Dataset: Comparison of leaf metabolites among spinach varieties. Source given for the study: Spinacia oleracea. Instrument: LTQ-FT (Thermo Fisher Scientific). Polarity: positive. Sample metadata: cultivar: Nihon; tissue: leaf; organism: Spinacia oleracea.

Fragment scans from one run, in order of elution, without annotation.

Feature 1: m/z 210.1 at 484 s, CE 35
175.0 / 600
192.9 / 9999

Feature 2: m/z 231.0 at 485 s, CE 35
105.5 / 1230
115.4 / 1755
118.4 / 2240
143.1 / 1656
164.4 / 1317
171.3 / 893
195.1 / 3637
199.4 / 977
202.2 / 9999
212.1 / 1645
213.2 / 8295
214.5 / 3347

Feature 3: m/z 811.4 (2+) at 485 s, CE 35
666.2 / 1088
666.9 / 380
680.2 / 5488
681.0 / 1266
722.8 / 1139
723.4 / 514
727.8 / 358
728.5 / 400
736.8 / 9999
737.6 / 2102
780.4 / 372
788.5 / 2234
793.2 / 452
794.0 / 627
995.5 / 442
1065.4 / 455
1066.4 / 818
1164.4 / 539
1165.5 / 2091
1166.6 / 589
1221.6 / 278
1222.5 / 785

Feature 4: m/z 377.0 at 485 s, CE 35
308.0 / 2785
309.0 / 9999

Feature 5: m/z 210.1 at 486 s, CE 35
175.0 / 711
192.9 / 9999

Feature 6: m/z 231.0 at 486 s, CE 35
99.2 / 3689
111.0 / 3286
147.9 / 4670
154.3 / 1815
157.9 / 3288
159.2 / 3425
161.1 / 996
164.3 / 2047
166.2 / 926
167.2 / 1953
170.4 / 928
171.1 / 2651
185.3 / 2627
187.2 / 1986
199.1 / 6201
212.4 / 9374
213.3 / 9999
214.4 / 1064
215.3 / 1339

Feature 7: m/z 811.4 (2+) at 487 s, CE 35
666.2 / 1470
667.0 / 570
680.2 / 5522
680.9 / 1300
722.7 / 967
723.3 / 598
728.0 / 573
736.7 / 9999
737.4 / 2793
788.5 / 1848
793.1 / 447
794.0 / 756
801.9 / 308
994.5 / 333
995.4 / 428
1065.4 / 327
1066.4 / 710
1164.5 / 852
1165.6 / 2231
1166.6 / 542
1221.5 / 267
1222.5 / 841

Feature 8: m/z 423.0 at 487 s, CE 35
231.1 / 546
299.0 / 288
317.1 / 556
327.1 / 1213
342.9 / 325
361.0 / 815
387.0 / 308
405.0 / 9999

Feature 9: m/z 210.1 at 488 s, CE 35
174.9 / 630
192.9 / 9999

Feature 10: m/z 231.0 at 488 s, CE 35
82.4 / 3191
119.5 / 2776
141.2 / 2646
148.1 / 3188
155.4 / 2702
159.0 / 4038
185.3 / 7294
189.1 / 2524
194.3 / 1031
199.0 / 1374
211.9 / 2527
213.2 / 9999

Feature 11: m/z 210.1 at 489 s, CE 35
175.0 / 666
193.0 / 9999

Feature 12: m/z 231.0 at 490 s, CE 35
125.2 / 2917
172.2 / 3776
175.3 / 1385
186.6 / 1496
196.2 / 2256
199.0 / 7226
213.3 / 9999
214.4 / 5131
216.0 / 1814

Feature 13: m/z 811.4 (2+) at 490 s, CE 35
666.1 / 864
666.9 / 453
679.8 / 1413
680.7 / 5009
723.0 / 1710
728.1 / 401
736.9 / 9999
737.9 / 306
788.4 / 1503
793.3 / 375
794.0 / 595
802.0 / 304
994.4 / 234
995.4 / 318
1065.5 / 307
1066.4 / 470
1164.5 / 475
1165.5 / 1753
1166.6 / 441
1221.7 / 216
1222.6 / 795

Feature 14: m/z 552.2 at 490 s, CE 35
183.2 / 712
185.2 / 1797
210.2 / 1795
242.4 / 654
244.4 / 506
324.2 / 9999
325.2 / 3564
380.6 / 551
389.7 / 1150
390.6 / 965
412.1 / 1116
413.3 / 759
422.8 / 561
437.3 / 1132
438.5 / 2971
495.1 / 2301
496.0 / 648
505.8 / 1611
506.4 / 520
537.1 / 531
542.3 / 2412
542.9 / 969

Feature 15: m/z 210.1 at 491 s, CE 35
175.1 / 590
193.0 / 9999

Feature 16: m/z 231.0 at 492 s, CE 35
109.2 / 9765
118.5 / 2190
131.2 / 1876
133.1 / 2544
139.3 / 1766
142.5 / 1684
155.3 / 1603
157.4 / 9999
159.1 / 5356
169.1 / 4643
171.1 / 2805
175.2 / 6171
185.1 / 5742
186.5 / 3274
189.1 / 2929
199.1 / 6396
202.3 / 4216
203.1 / 3305
212.4 / 2590
213.2 / 9140
217.2 / 1617
231.3 / 9135

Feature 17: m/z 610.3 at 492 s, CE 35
174.2 / 303
195.2 / 1444
196.3 / 518
224.2 / 280
236.2 / 645
237.3 / 305
348.2 / 293
365.2 / 829
366.2 / 1570
368.2 / 770
369.2 / 1094
397.2 / 4995
398.3 / 9965
435.4 / 419
436.2 / 791
437.2 / 1341
448.2 / 5771
449.2 / 9999
561.1 / 225
578.2 / 4055
592.2 / 282
593.3 / 393

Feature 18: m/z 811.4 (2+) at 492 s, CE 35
308.2 / 244
666.3 / 1503
667.0 / 248
680.2 / 5087
681.0 / 1721
723.0 / 1710
728.2 / 754
728.9 / 268
736.8 / 9999
737.5 / 3466
788.6 / 1997
793.7 / 971
802.0 / 385
995.5 / 488
1065.7 / 792
1066.5 / 674
1164.7 / 925
1165.5 / 1398
1166.5 / 528
1221.6 / 372
1222.4 / 854
1223.4 / 254

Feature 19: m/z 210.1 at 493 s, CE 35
175.1 / 713
193.0 / 9999

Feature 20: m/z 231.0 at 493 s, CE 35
85.5 / 227
90.9 / 255
104.3 / 646
117.1 / 497
123.6 / 942
133.1 / 1089
145.1 / 285
149.2 / 550
153.2 / 317
161.3 / 1621
171.3 / 1634
175.6 / 403
177.4 / 889
185.1 / 1423
186.4 / 348
187.1 / 1835
194.9 / 820
199.2 / 2573
203.3 / 1195
212.6 / 2455
213.3 / 9999
214.2 / 998

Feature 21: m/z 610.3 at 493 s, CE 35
174.2 / 288
195.1 / 1874
196.1 / 790
236.2 / 710
237.3 / 360
337.3 / 383
349.2 / 230
354.2 / 241
365.4 / 906
366.4 / 1053
368.3 / 469
369.3 / 933
381.4 / 255
397.2 / 5854
398.2 / 9862
436.2 / 932
437.1 / 1422
448.2 / 6025
449.2 / 9999
577.5 / 846
578.3 / 3557
593.4 / 369

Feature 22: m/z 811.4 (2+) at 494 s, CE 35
666.3 / 1248
667.0 / 370
680.2 / 4240
681.0 / 1570
722.7 / 876
723.3 / 496
727.7 / 358
736.8 / 9999
737.5 / 3139
788.5 / 1838
793.5 / 744
802.1 / 372
994.4 / 346
995.5 / 443
1065.5 / 461
1066.5 / 755
1164.7 / 1106
1165.5 / 1463
1166.5 / 455
1221.7 / 373
1222.6 / 674
1223.6 / 334

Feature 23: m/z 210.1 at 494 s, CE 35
175.0 / 607
193.0 / 9999

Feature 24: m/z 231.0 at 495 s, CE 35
98.4 / 552
111.4 / 1162
114.1 / 1570
119.2 / 2008
129.3 / 677
132.5 / 632
137.4 / 596
160.0 / 1164
168.0 / 1565
169.1 / 1390
175.2 / 1689
183.9 / 1412
185.2 / 1703
187.0 / 3567
194.5 / 1125
195.5 / 637
199.1 / 4609
203.1 / 3664
208.2 / 3195
212.2 / 2678
213.2 / 9999
214.1 / 6581

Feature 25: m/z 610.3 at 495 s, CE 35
174.1 / 319
195.2 / 1198
196.2 / 464
236.2 / 884
237.2 / 269
337.3 / 262
365.2 / 596
366.3 / 1297
367.4 / 233
368.3 / 743
369.2 / 843
381.2 / 209
397.2 / 5395
398.2 / 9999
436.1 / 994
437.2 / 1276
448.2 / 5073
449.2 / 9760
577.3 / 551
578.3 / 3271
592.3 / 385
593.1 / 328

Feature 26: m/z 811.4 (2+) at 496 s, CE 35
308.3 / 312
666.1 / 1343
666.9 / 727
672.1 / 356
680.4 / 7397
722.8 / 1551
727.9 / 520
736.8 / 9999
737.4 / 3320
788.4 / 1909
789.2 / 477
793.3 / 300
794.0 / 666
994.5 / 443
995.5 / 358
1065.4 / 470
1066.5 / 986
1164.5 / 973
1165.6 / 1601
1166.5 / 742
1221.5 / 473
1222.5 / 973

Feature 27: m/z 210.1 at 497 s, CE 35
175.1 / 643
192.9 / 9999

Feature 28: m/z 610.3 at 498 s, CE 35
174.2 / 358
195.1 / 1647
196.2 / 507
236.3 / 491
237.2 / 291
337.2 / 231
365.2 / 908
366.2 / 1424
368.2 / 487
369.3 / 787
397.2 / 5629
398.2 / 9999
414.2 / 240
435.6 / 379
436.3 / 820
437.1 / 938
448.2 / 6191
449.3 / 9203
577.2 / 363
578.4 / 3205
592.0 / 386
593.3 / 439

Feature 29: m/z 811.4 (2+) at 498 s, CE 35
308.2 / 364
666.1 / 1461
666.9 / 610
679.8 / 949
680.5 / 5082
722.8 / 1501
723.5 / 312
727.7 / 329
728.4 / 327
736.8 / 9999
737.5 / 3176
788.4 / 1861
793.6 / 961
994.5 / 300
995.5 / 322
1065.5 / 490
1066.5 / 677
1164.6 / 718
1165.5 / 1750
1166.5 / 627
1221.8 / 471
1222.5 / 812

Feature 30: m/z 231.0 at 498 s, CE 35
88.5 / 1334
104.3 / 2900
113.1 / 3618
119.3 / 1230
146.1 / 2174
148.3 / 5605
159.2 / 3137
161.4 / 2824
171.1 / 5048
184.2 / 1095
185.0 / 9999
187.1 / 3964
188.0 / 1681
189.5 / 2004
195.1 / 2114
199.5 / 1269
202.3 / 1090
203.4 / 1406
213.2 / 8886
214.3 / 7533
215.4 / 954
222.8 / 3606

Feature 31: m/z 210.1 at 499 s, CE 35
175.0 / 629
192.9 / 9999

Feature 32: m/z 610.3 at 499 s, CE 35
174.2 / 314
195.1 / 1849
196.2 / 606
236.2 / 870
237.3 / 447
337.2 / 269
365.2 / 847
366.2 / 1343
367.1 / 316
368.2 / 894
369.2 / 838
397.2 / 6274
398.3 / 9779
435.4 / 287
436.2 / 922
437.2 / 1169
448.1 / 7480
449.1 / 9999
577.6 / 1658
578.3 / 2571
592.3 / 346
593.2 / 340

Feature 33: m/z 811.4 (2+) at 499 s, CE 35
666.2 / 1529
667.0 / 516
679.8 / 1218
680.4 / 5014
681.4 / 424
722.8 / 1276
723.5 / 522
727.8 / 485
728.6 / 421
736.8 / 9999
737.6 / 2290
788.6 / 2358
793.6 / 791
995.5 / 382
1065.4 / 536
1066.5 / 702
1067.6 / 384
1164.6 / 1055
1165.5 / 1666
1166.5 / 503
1221.6 / 385
1222.6 / 793

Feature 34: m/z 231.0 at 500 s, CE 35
85.4 / 1581
101.1 / 604
109.2 / 1175
117.1 / 875
142.5 / 2494
143.3 / 760
145.0 / 1431
148.2 / 4582
149.2 / 1071
159.0 / 760
169.1 / 565
173.0 / 5532
185.1 / 9999
186.5 / 3549
187.1 / 4187
199.0 / 7719
202.4 / 1539
212.4 / 9023
213.3 / 9291
214.3 / 3964
215.0 / 1278
221.9 / 4777

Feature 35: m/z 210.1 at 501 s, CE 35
175.1 / 673
192.9 / 9999

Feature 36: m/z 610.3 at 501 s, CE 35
174.2 / 330
195.2 / 1634
196.2 / 404
224.2 / 254
236.2 / 922
237.2 / 296
337.2 / 245
365.2 / 1241
366.3 / 895
368.2 / 1047
369.3 / 604
397.2 / 8593
398.3 / 7255
436.2 / 1388
437.2 / 801
448.2 / 9999
449.2 / 7245
577.2 / 1636
578.3 / 2571
591.4 / 266
592.3 / 377
593.4 / 248

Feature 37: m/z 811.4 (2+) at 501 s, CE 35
666.2 / 2097
667.1 / 314
672.0 / 357
679.7 / 1339
680.4 / 4904
681.0 / 2322
723.0 / 2885
736.7 / 9999
737.3 / 3828
738.0 / 917
788.5 / 3139
793.5 / 1368
802.3 / 322
994.4 / 307
995.4 / 358
1065.3 / 512
1066.4 / 1202
1164.5 / 1153
1165.5 / 2307
1166.5 / 754
1222.6 / 1031
1223.7 / 371

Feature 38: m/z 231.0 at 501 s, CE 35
114.9 / 1656
121.3 / 1117
127.2 / 1105
129.6 / 741
149.0 / 820
158.8 / 1817
161.1 / 1717
164.2 / 878
168.2 / 1595
169.1 / 1000
174.2 / 1224
175.2 / 986
184.1 / 754
185.2 / 4899
185.9 / 1380
186.9 / 2169
202.1 / 775
203.2 / 2800
208.0 / 954
212.5 / 1747
213.1 / 9999
221.6 / 1483

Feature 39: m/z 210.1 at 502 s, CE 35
175.0 / 650
193.0 / 9999

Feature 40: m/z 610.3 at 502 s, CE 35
174.3 / 277
195.2 / 1401
196.3 / 669
236.2 / 707
237.3 / 410
348.3 / 231
365.2 / 867
366.2 / 1653
368.3 / 754
369.2 / 965
397.2 / 5283
398.2 / 9892
435.3 / 257
436.2 / 1085
437.2 / 1114
448.2 / 5732
449.2 / 9999
561.4 / 226
577.1 / 474
578.2 / 3720
592.4 / 356
593.4 / 344

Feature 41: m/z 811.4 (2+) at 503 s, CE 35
665.9 / 804
666.5 / 1429
679.8 / 1295
680.5 / 4775
681.3 / 435
722.8 / 1837
723.4 / 513
728.0 / 660
736.8 / 9999
737.5 / 3632
788.5 / 2717
793.5 / 1087
802.1 / 334
994.5 / 301
995.5 / 465
1065.4 / 433
1066.6 / 680
1164.5 / 1136
1165.5 / 2448
1166.5 / 737
1221.6 / 466
1222.5 / 1021

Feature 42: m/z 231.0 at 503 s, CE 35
130.3 / 1321
144.5 / 809
147.5 / 802
155.3 / 697
157.3 / 667
159.0 / 467
161.3 / 645
169.1 / 3298
170.8 / 1009
181.2 / 1776
184.2 / 462
185.1 / 3789
186.3 / 1339
187.0 / 3520
190.0 / 1608
199.1 / 2690
202.2 / 462
203.3 / 1310
208.2 / 807
212.5 / 4582
213.3 / 9999
214.2 / 906

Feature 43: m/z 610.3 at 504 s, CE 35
174.2 / 230
195.3 / 1247
196.2 / 359
224.3 / 300
236.3 / 682
237.2 / 241
365.2 / 1100
366.3 / 1042
368.2 / 460
369.2 / 962
397.2 / 4087
398.2 / 9999
399.2 / 258
436.1 / 356
437.2 / 1022
448.1 / 4489
449.2 / 9096
561.3 / 243
578.2 / 4025
592.2 / 363
593.3 / 507

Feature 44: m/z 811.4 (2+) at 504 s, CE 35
456.2 / 248
666.2 / 1371
666.9 / 417
680.2 / 6142
680.9 / 1435
723.0 / 1669
728.2 / 587
736.8 / 9999
737.5 / 3308
788.5 / 2322
793.2 / 532
793.9 / 575
995.4 / 403
1065.4 / 452
1066.5 / 716
1067.5 / 277
1164.7 / 1103
1165.5 / 1771
1166.6 / 630
1221.6 / 373
1222.5 / 787
1223.4 / 308

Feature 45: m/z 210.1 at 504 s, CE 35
175.0 / 644
192.9 / 9999

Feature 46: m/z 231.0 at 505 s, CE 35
103.6 / 1503
129.1 / 3703
131.4 / 1097
138.1 / 1334
142.4 / 1300
145.4 / 1243
166.3 / 2347
169.0 / 3740
170.3 / 2917
171.2 / 1488
173.4 / 1717
175.2 / 1240
184.1 / 1777
185.1 / 9438
186.8 / 9999
195.2 / 1871
199.2 / 1653
202.2 / 2502
203.3 / 1544
208.0 / 2756
212.1 / 8412
213.1 / 9818

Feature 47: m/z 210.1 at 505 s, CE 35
175.0 / 616
192.9 / 9999

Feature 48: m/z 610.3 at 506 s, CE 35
195.1 / 1546
196.2 / 506
236.2 / 895
337.4 / 258
349.3 / 293
365.2 / 740
366.2 / 1279
367.2 / 280
368.2 / 911
369.3 / 1105
397.2 / 5117
398.2 / 9999
434.2 / 240
435.1 / 272
436.3 / 1083
437.3 / 1042
448.2 / 6049
449.2 / 9306
577.4 / 555
578.2 / 3283
592.3 / 351
593.2 / 302

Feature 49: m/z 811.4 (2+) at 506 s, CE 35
666.2 / 1376
666.9 / 320
671.6 / 290
679.9 / 1743
680.6 / 5107
722.7 / 1293
723.6 / 331
727.8 / 247
728.4 / 374
736.5 / 2871
737.1 / 9999
788.5 / 1949
793.8 / 880
995.5 / 406
1065.4 / 434
1066.4 / 730
1067.5 / 288
1164.6 / 886
1165.6 / 1655
1166.6 / 489
1221.6 / 277
1222.5 / 767

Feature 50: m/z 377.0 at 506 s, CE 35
308.0 / 3071
309.0 / 9999

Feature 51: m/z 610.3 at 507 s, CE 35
195.2 / 1544
196.3 / 593
236.2 / 914
237.3 / 371
337.3 / 228
365.2 / 848
366.2 / 1457
368.2 / 926
369.1 / 553
397.2 / 5654
398.2 / 9999
399.3 / 224
435.4 / 362
436.2 / 1084
437.2 / 959
448.2 / 7079
449.1 / 8871
577.2 / 838
578.2 / 3254
592.4 / 438
593.2 / 435

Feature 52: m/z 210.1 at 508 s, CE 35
175.1 / 660
193.0 / 9999

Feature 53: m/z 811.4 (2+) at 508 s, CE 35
308.2 / 301
666.1 / 1254
666.9 / 619
680.4 / 5805
681.5 / 367
722.8 / 1649
723.4 / 267
728.1 / 705
736.8 / 9999
737.4 / 2778
788.5 / 2151
793.3 / 350
793.9 / 514
802.0 / 354
995.5 / 370
1065.4 / 428
1066.5 / 573
1164.5 / 1271
1165.5 / 2136
1166.4 / 665
1222.5 / 783
1223.7 / 257

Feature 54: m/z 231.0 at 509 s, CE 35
71.3 / 939
121.3 / 1332
129.3 / 1064
133.2 / 2151
143.1 / 821
145.3 / 1226
149.3 / 981
156.9 / 2335
159.4 / 1420
163.8 / 2722
169.0 / 1941
171.2 / 1977
173.2 / 2413
185.0 / 3654
187.1 / 7231
189.3 / 925
199.0 / 6357
200.0 / 1428
207.3 / 1836
212.7 / 3845
213.3 / 9999
214.2 / 1116

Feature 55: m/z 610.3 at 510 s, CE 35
195.2 / 1539
196.1 / 537
236.2 / 902
237.3 / 360
354.2 / 248
365.2 / 965
366.3 / 1334
367.4 / 311
368.2 / 622
369.3 / 1025
397.2 / 6342
398.2 / 9999
435.2 / 374
436.1 / 903
437.2 / 1067
448.2 / 6381
449.2 / 9345
561.4 / 247
577.6 / 1095
578.4 / 2510
592.2 / 363
593.2 / 297

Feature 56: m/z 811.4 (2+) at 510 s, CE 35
308.2 / 290
666.3 / 1700
666.9 / 307
680.4 / 6103
681.4 / 353
722.9 / 1924
728.6 / 324
736.7 / 9999
737.4 / 3130
788.4 / 2090
793.7 / 1131
801.9 / 377
994.4 / 307
995.5 / 324
1065.5 / 554
1066.5 / 663
1164.5 / 1008
1165.5 / 1761
1166.5 / 439
1221.5 / 517
1222.6 / 876
1223.5 / 305

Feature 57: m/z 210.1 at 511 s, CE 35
175.1 / 688
193.0 / 9999

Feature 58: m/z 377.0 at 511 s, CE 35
308.1 / 3977
309.0 / 9999

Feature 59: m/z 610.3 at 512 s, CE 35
195.2 / 1382
196.2 / 518
224.3 / 295
236.2 / 792
237.3 / 497
349.2 / 248
365.3 / 867
366.3 / 1284
367.4 / 290
368.2 / 716
369.2 / 893
397.3 / 6830
398.3 / 9999
435.3 / 372
436.3 / 961
437.2 / 1517
448.2 / 6699
449.3 / 9950
577.3 / 671
578.3 / 3444
592.3 / 432
593.4 / 276

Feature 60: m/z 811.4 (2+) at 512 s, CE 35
666.2 / 1355
666.9 / 721
679.8 / 1169
680.5 / 5966
681.4 / 411
722.4 / 521
723.1 / 1832
727.7 / 301
736.7 / 9999
737.4 / 3957
788.5 / 2817
793.3 / 411
794.0 / 837
995.4 / 358
1065.4 / 521
1066.5 / 687
1164.7 / 1284
1165.5 / 2102
1166.5 / 543
1221.7 / 498
1222.6 / 897
1223.6 / 312
